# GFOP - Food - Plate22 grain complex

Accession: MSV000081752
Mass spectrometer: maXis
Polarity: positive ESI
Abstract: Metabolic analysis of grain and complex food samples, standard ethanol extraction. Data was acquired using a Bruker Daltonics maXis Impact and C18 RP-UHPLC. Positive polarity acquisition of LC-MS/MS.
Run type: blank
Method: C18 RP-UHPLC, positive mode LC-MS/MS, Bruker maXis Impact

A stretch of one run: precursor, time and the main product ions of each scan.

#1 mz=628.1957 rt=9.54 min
|M/Z|Int. (%)|
|-----|-----|
|149.0479|8|
|167.0538|8|
|223.0617|62|
|224.0656|8|
|225.0445|32|
|266.9993|10|
|281.0473|16|
|285.0086|45|
|286.0088|11|
|287.0083|8|
|297.0872|9|
|299.0615|53|
|300.0637|27|
|301.0575|9|
|355.0700|100|
|356.0716|42|
|357.0696|21|
|359.0293|34|
|361.0270|9|
|371.1007|17|
|372.1074|11|
|429.0894|13|

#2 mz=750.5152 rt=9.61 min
|M/Z|Int. (%)|
|-----|-----|
|97.1007|3|
|148.9975|100|
|150.0027|4|
|167.0076|7|
|184.0728|41|
|185.0782|7|
|313.2756|3|
|339.2870|4|
|467.2528|8|
|468.2593|4|
|469.2677|8|
|575.5087|17|
|601.5197|37|
|602.5246|13|
|606.5432|3|
|623.4085|4|
|623.5000|71|
|624.5061|28|
|625.5069|5|
|747.4835|5|
|747.5844|4|
|750.5106|43|

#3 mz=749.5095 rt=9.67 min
|M/Z|Int. (%)|
|-----|-----|
|95.0860|4|
|124.9988|4|
|148.9969|75|
|167.0085|4|
|184.0734|100|
|185.0760|10|
|467.2494|5|
|469.2655|8|
|575.5046|9|
|601.5151|22|
|602.5252|8|
|603.5218|6|
|604.5369|10|
|605.5416|13|
|623.5021|47|
|624.5036|16|
|625.5101|5|
|746.4810|6|
|746.5687|8|
|747.4854|5|
|747.5735|6|
|749.5076|57|

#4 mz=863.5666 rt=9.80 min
|M/Z|Int. (%)|
|-----|-----|
|109.1025|2|
|121.1011|3|
|135.1170|1|
|184.0711|11|
|247.2446|1|
|265.2524|7|
|282.9499|1|
|283.0171|10|
|284.0214|2|
|339.2874|5|
|341.3086|1|
|466.5490|2|
|577.5220|2|
|601.5255|4|
|602.5298|2|
|603.5356|100|
|604.5388|45|
|605.5449|9|
|806.5640|4|
|807.5632|2|
|860.5389|3|
|861.6122|2|

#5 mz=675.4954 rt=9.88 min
|M/Z|Int. (%)|
|-----|-----|
|109.1036|6|
|121.1030|6|
|239.2355|5|
|265.2534|8|
|313.2786|8|
|549.4913|9|
|550.4906|5|
|575.4997|15|
|577.5193|100|
|578.5225|52|
|579.5249|12|
|673.4652|7|

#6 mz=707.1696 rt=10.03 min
|M/Z|Int. (%)|
|-----|-----|
|223.0621|8|
|224.0635|4|
|225.0455|7|
|227.0412|4|
|285.0085|6|
|287.0060|6|
|299.0604|9|
|300.0629|6|
|301.0567|9|
|355.0710|17|
|356.0683|12|
|357.0669|23|
|358.0657|4|
|359.0280|7|
|360.0296|5|
|361.0265|12|
|362.0258|3|
|373.0995|6|
|430.0862|5|
|431.0902|5|
|577.5148|4|
|707.1683|100|

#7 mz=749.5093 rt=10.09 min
|M/Z|Int. (%)|
|-----|-----|
|148.9974|100|
|167.0076|6|
|184.0731|63|
|185.0767|5|
|265.2507|5|
|308.2938|4|
|309.2975|4|
|467.2501|5|
|468.2555|3|
|469.2685|8|
|575.5065|3|
|601.5193|28|
|602.5246|15|
|603.5248|5|
|605.5370|5|
|623.5011|61|
|624.5048|26|
|625.5121|7|
|746.4888|3|
|746.5644|3|
|747.4823|4|
|749.5083|87|

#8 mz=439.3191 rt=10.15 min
|M/Z|Int. (%)|
|-----|-----|
|173.0212|100|
|439.3200|35|

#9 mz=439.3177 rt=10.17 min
|M/Z|Int. (%)|
|-----|-----|
|173.0198|100|

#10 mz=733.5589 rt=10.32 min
|M/Z|Int. (%)|
|-----|-----|
|184.0708|7|
|253.2524|3|
|435.3057|5|
|453.3220|25|
|454.3210|8|
|455.3323|4|
|577.5231|6|
|578.5296|4|
|591.5367|18|
|592.5422|5|
|603.5273|6|
|604.5306|6|
|717.5203|3|
|731.5064|4|
|733.5572|100|

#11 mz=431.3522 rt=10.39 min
|M/Z|Int. (%)|
|-----|-----|
|137.0566|13|
|151.0740|45|
|161.0959|7|
|165.0552|14|
|165.0899|24|
|167.0695|100|
|168.0712|10|
|175.0735|5|
|177.0917|10|
|179.0713|10|
|179.1070|5|
|181.0853|14|
|189.0911|11|
|193.0861|15|
|194.0905|5|
|203.1079|5|
|207.1054|19|
|221.1170|5|
|235.1260|5|
|413.3472|5|
|429.3148|8|
|431.3567|23|

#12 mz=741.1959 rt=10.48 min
|M/Z|Int. (%)|
|-----|-----|
|147.0654|11|
|149.0443|31|
|167.0555|30|
|221.0834|10|
|225.0431|25|
|239.0947|37|
|281.0493|25|
|285.0104|15|
|299.0606|100|
|300.0617|28|
|301.0613|16|
|308.2942|12|
|341.0172|12|
|344.9772|19|
|355.0690|20|
|359.0290|57|
|360.0260|18|
|361.0251|15|
|415.0360|28|
|416.0399|11|
|429.0884|13|
|601.5223|20|

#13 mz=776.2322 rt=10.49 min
|M/Z|Int. (%)|
|-----|-----|
|149.0445|8|
|184.0731|33|
|223.0639|31|
|224.0641|9|
|225.0436|12|
|281.0507|10|
|285.0105|20|
|297.0823|10|
|299.0616|44|
|300.0606|12|
|341.0185|8|
|355.0695|100|
|356.0714|33|
|357.0668|19|
|359.0287|32|
|360.0300|9|
|371.1007|32|
|372.1021|12|
|373.0916|7|
|429.0890|21|
|430.0862|10|
|445.1192|7|

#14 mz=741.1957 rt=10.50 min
|M/Z|Int. (%)|
|-----|-----|
|147.0648|10|
|149.0447|30|
|167.0553|34|
|221.0834|13|
|225.0422|24|
|239.0949|35|
|281.0515|25|
|285.0090|14|
|299.0611|100|
|300.0614|27|
|301.0597|12|
|308.2947|17|
|341.0168|10|
|344.9754|21|
|355.0701|18|
|356.0685|10|
|359.0272|49|
|360.0263|18|
|361.0255|13|
|415.0371|24|
|416.0368|10|
|601.5181|31|

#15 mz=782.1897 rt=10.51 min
|M/Z|Int. (%)|
|-----|-----|
|124.9978|1|
|183.0449|1|
|184.0728|100|
|185.0760|5|
|223.0651|1|
|224.0613|1|
|225.0571|1|
|285.0107|1|
|299.0602|2|
|300.0630|1|
|301.0602|1|
|337.1607|1|
|355.0710|1|
|356.0697|2|
|357.0691|3|
|358.0652|1|
|601.5190|25|
|602.5229|5|
|782.1839|12|

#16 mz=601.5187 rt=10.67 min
|M/Z|Int. (%)|
|-----|-----|
|81.0719|6|
|95.0861|11|
|109.1005|7|
|121.1029|11|
|123.1165|10|
|133.0994|9|
|135.1170|17|
|136.1156|6|
|147.1186|6|
|149.1336|10|
|175.1501|11|
|245.2293|5|
|263.2348|18|
|265.2533|9|
|599.5093|9|
|601.5213|100|

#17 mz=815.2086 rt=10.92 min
|M/Z|Int. (%)|
|-----|-----|
|147.0664|8|
|149.0439|19|
|167.0545|25|
|184.0732|52|
|221.0836|18|
|225.0432|18|
|239.0941|50|
|240.0928|10|
|281.0542|12|
|285.0098|29|
|299.0611|80|
|300.0605|15|
|301.0598|11|
|344.9782|9|
|355.0696|100|
|356.0706|44|
|357.0677|21|
|359.0262|33|
|360.0277|15|
|415.0363|24|
|418.9962|11|
|429.0904|9|

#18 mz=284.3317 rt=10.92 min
|M/Z|Int. (%)|
|-----|-----|
|115.9640|5|
|148.9591|4|
|210.8851|8|
|220.8691|5|
|228.8965|17|
|233.9000|14|
|238.8757|9|
|256.8893|6|
|284.3320|100|

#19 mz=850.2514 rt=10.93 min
|M/Z|Int. (%)|
|-----|-----|
|167.0540|7|
|223.0636|22|
|225.0434|8|
|281.0507|10|
|285.0092|19|
|297.0824|9|
|299.0620|42|
|300.0628|10|
|341.0183|6|
|355.0703|100|
|356.0703|32|
|357.0674|21|
|359.0281|34|
|360.0285|13|
|361.0248|9|
|371.1020|36|
|372.1019|14|
|373.0965|12|
|429.0890|23|
|430.0877|11|
|431.0870|7|
|445.1193|10|

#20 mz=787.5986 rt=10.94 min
|M/Z|Int. (%)|
|-----|-----|
|124.9982|2|
|146.9813|2|
|184.0732|100|
|185.0762|5|
|601.5190|12|
|602.5216|4|
|725.4988|1|
|783.5682|1|
|784.5748|5|
|785.5779|3|
|787.6035|4|

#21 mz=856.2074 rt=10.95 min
|M/Z|Int. (%)|
|-----|-----|
|223.0631|20|
|225.0584|10|
|281.0540|11|
|285.0137|11|
|299.0614|30|
|313.2711|10|
|355.0678|45|
|356.0728|41|
|357.0657|55|
|358.0678|30|
|359.0323|11|
|360.0310|29|
|361.0384|11|
|371.1022|12|
|372.1057|12|
|373.0989|15|
|429.0915|13|
|431.0868|12|
|543.4824|12|
|599.4979|52|
|600.5026|21|
|856.2088|100|

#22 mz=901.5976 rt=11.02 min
|M/Z|Int. (%)|
|-----|-----|
|157.1196|3|
|200.1186|3|
|321.9508|3|
|417.2506|5|
|475.2874|3|
|591.3682|6|
|601.5215|4|
|649.4154|7|
|707.4442|3|
|708.4598|3|
|765.4905|3|
|823.5353|3|
|878.5908|4|
|879.5904|2|
|897.7442|11|
|898.7454|5|
|899.1071|5|
|899.6149|3|
|899.7061|4|
|901.5964|100|

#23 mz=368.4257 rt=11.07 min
|M/Z|Int. (%)|
|-----|-----|
|85.1023|2|
|135.1193|1|
|324.3254|31|
|325.3274|7|
|368.4250|100|

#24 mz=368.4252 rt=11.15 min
|M/Z|Int. (%)|
|-----|-----|
|95.0865|1|
|324.3259|26|
|325.3297|5|
|368.4246|100|

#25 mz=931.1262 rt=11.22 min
|M/Z|Int. (%)|
|-----|-----|
|184.0736|16|
|200.1165|4|
|307.2623|2|
|417.2506|3|
|475.2869|3|
|533.3339|4|
|591.3704|3|
|649.4099|5|
|707.4615|2|
|760.5870|6|
|761.5957|3|
|762.5790|3|
|765.5016|3|
|782.5565|3|
|798.5399|2|
|823.5333|3|
|927.6246|3|
|928.1404|2|
|928.6323|4|
|928.7448|3|
|929.1117|2|
|931.1152|100|

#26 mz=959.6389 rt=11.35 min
|M/Z|Int. (%)|
|-----|-----|
|87.0445|3|
|157.1224|3|
|417.2402|3|
|475.2921|2|
|533.3278|6|
|591.3685|4|
|649.3964|3|
|707.4528|6|
|765.5008|4|
|766.4960|3|
|823.5453|3|
|881.5901|3|
|957.1774|2|
|957.6661|6|
|959.6361|100|

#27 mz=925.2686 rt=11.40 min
|M/Z|Int. (%)|
|-----|-----|
|223.0633|27|
|281.0536|11|
|285.0092|17|
|297.0807|16|
|299.0606|38|
|300.0647|10|
|355.0710|100|
|356.0693|34|
|357.0667|19|
|359.0253|31|
|360.0303|11|
|371.1020|54|
|372.1011|12|
|373.0974|13|
|429.0899|34|
|430.0887|18|
|431.0873|14|
|445.1212|22|
|921.7518|50|
|922.0141|12|
|922.7524|51|
|923.7619|19|

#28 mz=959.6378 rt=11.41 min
|M/Z|Int. (%)|
|-----|-----|
|417.2453|3|
|475.2926|3|
|533.3279|4|
|591.3922|5|
|707.4614|5|
|790.5670|2|
|823.5458|3|
|881.5760|3|
|957.1750|4|
|957.6508|4|
|959.6381|100|

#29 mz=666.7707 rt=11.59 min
|M/Z|Int. (%)|
|-----|-----|
|311.2899|8|
|423.2698|7|
|649.4135|6|
|651.4333|7|
|663.4623|10|
|664.4382|7|
|664.4842|8|
|666.7677|100|

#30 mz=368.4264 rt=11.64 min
|M/Z|Int. (%)|
|-----|-----|
|324.3268|15|
|325.3288|5|
|368.4258|100|
